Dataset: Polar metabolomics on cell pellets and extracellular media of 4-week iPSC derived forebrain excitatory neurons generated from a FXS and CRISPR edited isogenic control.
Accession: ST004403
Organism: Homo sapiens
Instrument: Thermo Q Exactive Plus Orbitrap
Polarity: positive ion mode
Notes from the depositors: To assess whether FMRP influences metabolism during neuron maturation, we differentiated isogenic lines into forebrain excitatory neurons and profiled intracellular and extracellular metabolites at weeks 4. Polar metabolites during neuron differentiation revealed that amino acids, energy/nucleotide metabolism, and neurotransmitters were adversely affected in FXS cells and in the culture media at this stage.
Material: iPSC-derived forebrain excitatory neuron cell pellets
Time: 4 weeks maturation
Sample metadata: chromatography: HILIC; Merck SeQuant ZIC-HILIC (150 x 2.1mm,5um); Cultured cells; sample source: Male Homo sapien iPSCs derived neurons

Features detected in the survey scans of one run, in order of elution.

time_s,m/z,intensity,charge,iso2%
447,216.087,1.2e5,-,-
447,139.050,1.1e5,-,-
447,278.248,9.4e4,-,-
447,308.122,8.6e4,-,-
447,222.035,7.5e4,-,-
447,158.165,7.3e4,-,-
447,76.040,5.1e4,-,-
448,250.051,8.1e5,-,-
448,406.132,3.3e5,-,-
448,260.072,1.8e5,-,-
448,284.197,1.7e5,-,-
448,424.115,1.2e5,-,-
448,428.275,1.1e5,-,-
448,263.074,1.1e5,-,-
448,122.072,1.1e5,-,-
448,221.988,1.0e5,-,-
448,161.096,1.0e5,-,-
448,146.092,9.8e4,-,-
448,387.019,8.5e4,-,-
448,198.113,7.2e4,-,-
448,339.264,6.9e4,-,-
449,332.095,6.6e5,-,-
449,139.018,2.8e5,-,-
449,416.373,2.1e5,-,-
449,142.134,1.5e5,-,-
449,191.103,1.3e5,-,-
449,176.092,9.1e4,-,-
449,99.092,9.0e4,-,-
451,286.140,6.1e5,-,-
451,354.077,2.0e5,-,-
451,85.077,1.7e5,-,-
451,227.175,1.6e5,-,-
451,124.999,1.5e5,-,-
451,193.095,1.1e5,-,-
451,332.112,1.1e5,-,-
451,593.303,1.0e5,-,-
451,173.129,9.4e4,-,-
452,198.043,2.9e5,-,-
452,279.159,2.9e5,-,-
452,148.097,2.7e5,-,-
